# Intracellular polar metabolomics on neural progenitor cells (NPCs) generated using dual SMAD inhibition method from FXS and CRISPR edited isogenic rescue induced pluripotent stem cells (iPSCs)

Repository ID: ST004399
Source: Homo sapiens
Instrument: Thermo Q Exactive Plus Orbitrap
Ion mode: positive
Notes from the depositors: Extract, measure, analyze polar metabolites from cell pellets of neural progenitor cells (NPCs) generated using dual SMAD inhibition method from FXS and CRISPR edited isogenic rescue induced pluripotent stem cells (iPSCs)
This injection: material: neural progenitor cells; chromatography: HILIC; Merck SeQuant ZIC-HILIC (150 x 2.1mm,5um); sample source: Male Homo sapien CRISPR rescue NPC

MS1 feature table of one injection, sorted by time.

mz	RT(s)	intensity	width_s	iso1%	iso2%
161.096	594	5.9e4	21	-	-
422.035	596	4.7e5	14	-	-
176.118	596	3.5e5	50	-	-
222.116	596	1.7e5	41	-	-
725.925	596	1.6e5	19	-	-
248.077	596	1.1e5	74	-	-
155.154	596	7.0e4	61	-	-
584.088	597	4.5e5	13	28	-
212.105	597	1.1e5	20	-	-
332.331	597	1.1e5	11	-	-
212.104	597	1.0e5	24	-	-
118.065	597	8.8e4	36	-	-
252.086	597	8.7e4	149	-	-
174.102	597	8.2e4	17	-	-
176.037	597	7.3e4	9	-	-
546.998	599	3.4e5	11	24	-
97.029	599	2.4e5	20	-	-
182.081	599	2.0e5	34	-	-
206.102	599	1.5e5	89	-	-
212.084	599	1.3e5	33	-	-
213.094	599	1.1e5	19	-	-
303.137	599	9.6e4	11	-	-
91.055	599	9.1e4	21	-	-
270.097	599	6.7e4	7	-	-
347.126	599	6.6e4	11	-	-
180.113	599	6.6e4	20	-	-
127.058	600	2.9e5	159	-	-
567.969	600	2.0e5	17	-	-
178.134	600	1.5e5	49	-	-
551.954	600	1.4e5	14	-	-
711.718	600	1.1e5	11	-	-
553.060	600	1.0e5	16	-	-
577.184	600	9.3e4	10	-	-
139.098	600	8.8e4	37	-	-
163.079	600	7.9e4	64	-	-
262.050	601	3.8e5	14	-	-
213.123	601	3.7e5	107	-	-
237.054	601	3.4e5	11	-	-
212.139	601	2.4e5	86	-	-
205.155	601	1.6e5	16	-	-
586.976	601	1.2e5	11	-	-
161.092	601	8.9e4	34	-	-
210.076	601	8.8e4	166	-	-
219.043	601	8.3e4	6	-	-
575.030	601	7.4e4	7	-	-
239.149	601	7.0e4	13	-	-
137.059	603	6.9e5	41	-	-
291.129	603	5.7e5	11	12	-
194.085	603	2.4e5	34	-	-
191.066	603	1.2e5	13	-	-
347.149	603	1.1e5	16	-	-
210.124	603	1.0e5	74	-	-
196.097	603	8.6e4	66	-	-
428.036	603	8.5e4	21	-	-
217.118	603	6.6e4	21	-	-
177.095	603	6.6e4	11	-	-
538.083	604	1.3e5	9	-	-
348.070	604	1.2e5	21	-	-
208.097	604	9.9e4	134	-	-
205.097	604	9.9e4	149	-	-
766.852	606	3.4e5	10	-	-
830.422	606	2.7e5	23	75	-
712.222	606	2.6e5	16	-	-
712.436	606	1.3e5	17	-	-
248.113	606	1.2e5	63	-	-
388.077	606	8.1e4	9	-	-
134.045	606	7.9e4	13	-	-
241.118	606	7.3e4	142	-	-
142.106	606	5.5e4	10	-	-
617.697	607	5.9e5	21	-	-
705.795	607	5.2e5	19	-	-
706.654	607	5.0e5	16	-	-
824.095	607	2.5e5	19	-	-
830.588	607	2.2e5	29	-	-
823.259	607	2.0e5	13	224	-
712.148	607	1.8e5	17	-	-
988.111	607	1.0e5	21	-	-
118.091	607	9.0e4	36	-	-
78.469	607	8.3e4	10	-	-
271.128	607	7.9e4	11	-	-
712.007	609	3.5e5	11	-	-
136.056	609	2.4e5	27	-	-
988.511	609	1.0e5	14	-	-
144.048	610	4.5e5	36	-	-
711.935	610	3.5e5	6	-	-
163.086	610	2.1e5	51	-	-
744.082	610	2.0e5	10	-	-
121.076	610	1.7e5	49	-	-
204.123	610	1.5e5	37	-	-
119.035	610	1.1e5	51	-	-
222.076	610	1.1e5	31	-	-
824.430	610	1.0e5	14	-	-
987.910	610	9.7e4	7	-	-
180.113	610	9.4e4	33	-	-
78.453	610	7.9e4	11	-	-
109.029	610	7.3e4	13	-	-
182.092	610	7.3e4	63	-	-
91.054	610	6.9e4	7	-	-
618.573	611	3.4e5	17	-	-
766.621	611	2.0e5	24	-	-
711.791	611	1.9e5	17	102	-
766.544	611	1.3e5	9	-	-
230.150	611	1.3e5	135	-	-
830.338	611	1.2e5	14	-	-
119.085	611	8.9e4	14	-	-
155.154	611	6.8e4	10	-	-
183.113	613	5.8e5	44	-	-
162.112	613	3.8e5	56	-	-
823.427	613	3.7e5	11	147	-
232.083	613	2.8e5	26	-	-
830.506	613	2.3e5	26	-	-
136.057	613	1.9e5	16	-	-
267.107	613	1.2e5	37	-	-
119.085	613	9.5e4	19	-	-
549.398	613	6.8e4	11	-	-
203.081	613	5.7e4	21	-	-
84.045	614	6.2e5	20	-	-
706.797	614	3.1e5	11	-	-
162.102	614	2.2e5	61	-	-
158.045	614	2.0e5	9	-	-
123.092	614	1.7e5	56	-	-
135.092	614	1.5e5	46	-	-
180.102	614	1.2e5	46	-	-
224.092	614	9.4e4	144	-	-
214.107	614	8.9e4	47	-	-
244.083	614	8.4e4	24	-	-
263.087	614	8.1e4	11	-	-
210.112	614	8.0e4	33	-	-
178.086	614	7.9e4	7	-	-
324.130	614	7.2e4	24	-	-
327.079	616	6.5e5	10	-	-
287.087	616	2.7e5	10	-	-
766.775	616	2.7e5	23	-	-
712.077	616	2.4e5	23	-	-
766.930	616	2.4e5	11	-	-
91.055	616	1.1e5	16	-	-
195.076	616	8.9e4	33	-	-
105.045	616	8.7e4	33	-	-
269.076	616	8.2e4	9	-	-
75.057	616	8.2e4	70	-	-
88.040	616	6.6e4	9	-	-
830.673	617	1.7e5	13	-	-
277.103	617	1.5e5	11	-	-
174.103	617	1.0e5	43	-	-
343.053	617	7.7e4	10	-	-
268.128	617	7.3e4	10	-	-
194.081	617	7.2e4	26	-	-
220.133	617	7.1e4	16	-	-
192.149	617	7.0e4	16	-	-
143.118	617	6.5e4	16	-	-
239.106	619	1.8e5	70	-	-
830.840	619	1.6e5	11	-	-
118.091	619	7.6e4	11	-	-
123.075	619	7.0e4	30	-	-
222.112	619	6.8e4	21	-	-
191.081	620	1.4e5	148	-	-
250.118	620	6.2e4	27	-	-
766.698	621	2.5e5	30	-	-
142.948	621	8.6e4	24	-	-
235.107	621	7.2e4	11	-	-
217.097	621	5.8e4	14	-	-
336.140	623	9.8e4	6	-	-
91.095	623	5.3e4	17	-	-
175.144	624	2.5e5	21	-	-
291.082	624	8.4e4	7	-	-
120.091	624	7.8e4	137	-	-
134.118	624	7.6e4	19	-	-
165.113	624	5.3e4	20	-	-
746.098	626	1.3e5	10	-	-
290.146	626	9.1e4	9	-	-
332.331	627	9.6e4	50	-	-
357.934	627	6.8e4	23	-	-
105.074	627	5.7e4	40	-	-
167.118	630	2.8e5	43	-	-
147.092	630	1.5e5	39	-	-
130.123	630	6.0e4	11	-	-
250.093	631	5.1e5	54	-	-
151.087	631	3.3e5	130	-	-
91.054	631	1.4e5	10	-	-
192.113	631	1.3e5	70	-	-
484.276	631	1.2e5	13	-	-
149.107	631	1.2e5	41	-	-
221.186	631	1.0e5	43	-	-
176.070	631	8.3e4	20	-	-
137.107	631	8.1e4	20	-	-
220.133	631	7.8e4	33	-	-
184.116	631	7.1e4	14	-	-
340.080	631	7.1e4	7	-	-
222.123	631	6.8e4	30	-	-
207.113	631	6.7e4	30	-	-
131.081	631	6.6e4	16	-	-
156.991	631	6.2e4	27	-	-
198.112	631	5.8e4	10	-	-
168.102	631	5.6e4	30	-	-
169.133	631	5.6e4	11	-	-
254.102	631	5.2e4	10	-	-
621.694	633	4.9e5	17	-	-
78.897	633	1.6e5	7	-	-
621.944	633	1.5e5	17	-	-
198.124	633	7.7e4	213	-	-
621.067	634	3.1e5	17	-	-
993.303	634	2.9e5	16	-	-
703.502	634	1.2e5	10	-	-
280.983	634	9.6e4	40	-	-
993.503	636	3.2e5	19	-	-
78.881	636	1.8e5	13	-	-
238.038	636	1.4e5	9	-	-
78.913	636	1.3e5	17	-	-
78.865	636	1.3e5	10	-	-
92.009	636	9.3e4	17	-	-
92.028	636	8.3e4	13	-	-
89.108	636	8.2e4	33	-	-
91.991	636	7.4e4	11	-	-
194.081	636	5.7e4	9	-	-
827.753	637	6.9e5	17	79	-
194.129	637	2.9e5	82	-	-
993.905	637	2.7e5	16	-	-
994.105	637	2.7e5	11	-	-
621.819	637	2.3e5	23	-	-
179.118	637	1.8e5	62	-	-
197.128	637	1.4e5	62	-	-
158.129	637	1.4e5	24	-	-
175.086	637	1.1e5	83	-	-
166.134	637	1.0e5	57	-	-
118.091	637	9.5e4	14	-	-
141.121	637	9.2e4	44	-	-
167.154	637	8.4e4	27	-	-
190.097	637	6.8e4	16	-	-
703.787	637	5.8e4	17	-	-
417.376	637	5.2e4	20	-	-
993.704	639	3.9e5	16	-	-
203.175	639	3.1e5	36	-	-
829.091	639	1.4e5	16	-	-
140.082	639	1.3e5	89	-	-
993.102	639	1.3e5	14	-	-
78.929	639	8.2e4	16	-	-
193.155	639	7.3e4	27	-	-
268.080	639	7.3e4	46	-	-
218.129	639	6.3e4	14	-	-
92.046	639	6.2e4	11	-	-
183.076	639	6.0e4	32	-	-
206.152	640	3.6e5	19	24	-
707.645	640	1.0e5	10	-	-
75.057	640	8.7e4	19	-	-
178.086	640	8.5e4	42	-	-
196.097	640	7.0e4	70	-	-
220.925	640	6.4e4	14	-	-
621.192	642	6.6e5	16	-	-
248.077	642	1.9e5	16	-	-
444.031	642	1.6e5	11	-	-
831.750	642	1.0e5	13	-	-
280.186	642	9.3e4	30	-	-
146.165	642	9.0e4	32	-	-
91.054	642	8.8e4	14	-	-
196.116	642	8.5e4	54	-	-
201.972	642	7.2e4	34	-	-
264.192	642	6.9e4	9	-	-
259.092	642	6.8e4	6	-	-
707.788	642	6.5e4	14	-	-
73.085	642	5.4e4	21	-	-
104.118	643	4.9e5	23	-	-
223.165	643	1.1e5	30	-	-
277.103	643	1.1e5	10	-	-
189.179	643	1.0e5	36	-	-
114.078	643	9.1e4	92	-	-
330.073	643	7.4e4	16	-	-
72.045	643	7.2e4	19	-	-
81.034	643	6.1e4	16	-	-
158.165	643	6.1e4	19	-	-
222.076	643	5.9e4	16	-	-
126.066	643	5.0e4	24	-	-
221.017	643	4.9e4	10	-	-
316.190	644	1.7e5	20	-	-
307.083	646	4.6e5	10	22	-
126.103	646	4.2e5	181	-	-
635.142	646	1.7e5	11	-	-
209.149	646	8.1e4	26	-	-
294.202	646	6.9e4	10	-	-
669.078	646	6.7e4	7	-	-
150.091	646	6.0e4	14	-	-
156.150	646	5.9e4	17	-	-
222.112	646	5.8e4	11	-	-
161.128	646	5.6e4	11	-	-
103.087	646	5.5e4	13	-	-
146.129	647	6.3e4	26	-	-
712.218	649	1.1e5	13	-	-
230.140	649	7.5e4	141	-	-
151.035	649	6.2e4	34	-	-
249.071	650	5.3e5	11	-	-
263.087	650	2.1e5	13	-	-
245.076	650	1.8e5	10	-	-
202.997	650	8.9e4	9	-	-
271.053	650	6.8e4	6	-	-
180.113	650	6.0e4	37	-	-
215.139	652	5.2e4	11	-	-
184.108	652	5.1e4	11	-	-
174.076	653	4.9e4	9	-	-
185.077	654	6.1e4	24	-	-
147.084	654	5.2e4	10	-	-
179.154	656	1.1e5	42	-	-
250.118	656	6.9e4	27	-	-
239.149	656	6.7e4	85	-	-
168.113	656	6.5e4	13	-	-
212.105	656	6.5e4	11	-	-
254.102	656	5.9e4	14	-	-
192.102	656	4.7e4	19	-	-
91.054	657	1.0e5	7	-	-
604.921	657	1.0e5	14	-	-
136.056	657	9.5e4	37	-	-
73.077	657	7.4e4	75	-	-
194.093	657	7.3e4	95	-	-
213.094	657	6.2e4	31	-	-
271.128	657	6.1e4	53	-	-
123.051	657	5.0e4	19	-	-
256.030	659	4.4e5	13	-	-
118.091	659	8.5e4	30	-	-
105.045	659	7.7e4	89	-	-
563.948	659	7.3e4	10	-	-
118.083	659	7.1e4	14	-	-
698.971	659	5.5e4	9	-	-
194.081	659	5.4e4	20	-	-
222.123	659	5.0e4	14	-	-
181.031	659	4.7e4	7	-	-
198.112	659	4.7e4	16	-	-
523.971	660	3.4e5	14	20	-
524.955	660	2.4e5	11	-	-
274.040	660	1.3e5	10	-	-
528.925	660	1.1e5	20	-	-
75.057	660	7.3e4	27	-	-
258.027	660	6.5e4	9	-	-
262.050	660	5.9e4	24	-	-
117.066	660	5.1e4	14	-	-
297.056	662	3.1e5	13	19	-
617.821	662	1.2e5	10	-	-
530.033	662	8.4e4	11	-	-
143.048	662	7.6e4	116	-	-
120.066	662	6.6e4	23	-	-
270.097	662	5.9e4	21	-	-
144.102	663	1.1e5	87	-	-
94.045	663	9.8e4	79	-	-
91.054	663	8.0e4	6	-	-
183.076	663	6.8e4	10	-	-
310.086	663	5.8e4	16	-	-
169.133	663	5.5e4	19	-	-
246.097	663	4.8e4	9	-	-
164.128	664	1.6e5	21	-	-
75.056	664	6.9e4	166	-	-
544.942	664	6.2e4	6	-	-
253.118	664	4.6e4	10	-	-
118.091	666	9.8e4	43	-	-
403.999	666	6.6e4	21	-	-
182.165	666	6.4e4	23	-	-
268.060	666	5.4e4	11	-	-
322.992	667	2.9e5	17	-	-
606.084	667	7.9e4	9	-	-
298.187	667	5.8e4	9	-	-
150.091	667	5.3e4	32	-	-
287.123	667	4.5e4	11	-	-
91.054	669	1.0e5	6	-	-
341.003	669	8.8e4	17	-	-
239.102	669	6.6e4	9	-	-
109.029	669	5.5e4	23	-	-
165.070	669	4.4e4	13	-	-
127.050	669	4.1e4	10	-	-
137.071	670	1.6e5	7	-	-
400.970	670	1.1e5	21	-	-
136.067	670	1.1e5	39	-	-
203.102	670	7.6e4	140	-	-
216.065	670	6.5e4	24	-	-
123.060	670	5.9e4	20	-	-
362.985	670	5.9e4	14	-	-
417.376	670	5.8e4	7	-	-
383.217	670	5.5e4	10	-	-
97.040	670	5.5e4	9	-	-
313.175	670	5.2e4	19	-	-
146.137	672	4.4e4	19	-	-
154.097	673	7.2e4	52	-	-
182.023	673	6.4e4	29	-	-
183.076	673	5.7e4	24	-	-
160.061	673	5.0e4	10	-	-
134.118	673	4.8e4	21	-	-
217.097	673	4.2e4	11	-	-
79.042	674	8.6e4	177	-	-
100.025	674	6.0e4	13	-	-
81.034	674	4.9e4	10	-	-
219.134	674	4.2e4	13	-	-
91.054	676	1.3e5	11	-	-
212.212	676	7.1e4	90	-	-
156.102	676	6.0e4	27	-	-
236.112	676	5.9e4	31	-	-
203.081	676	5.2e4	26	-	-
123.051	676	5.2e4	23	-	-
142.106	677	7.2e4	328	-	-
194.081	677	6.9e4	33	-	-
210.112	677	6.8e4	226	-	-
186.196	677	6.4e4	50	-	-
225.123	677	5.9e4	63	-	-
167.093	677	5.6e4	34	-	-
87.056	677	5.6e4	46	-	-
505.960	679	5.4e5	14	26	16
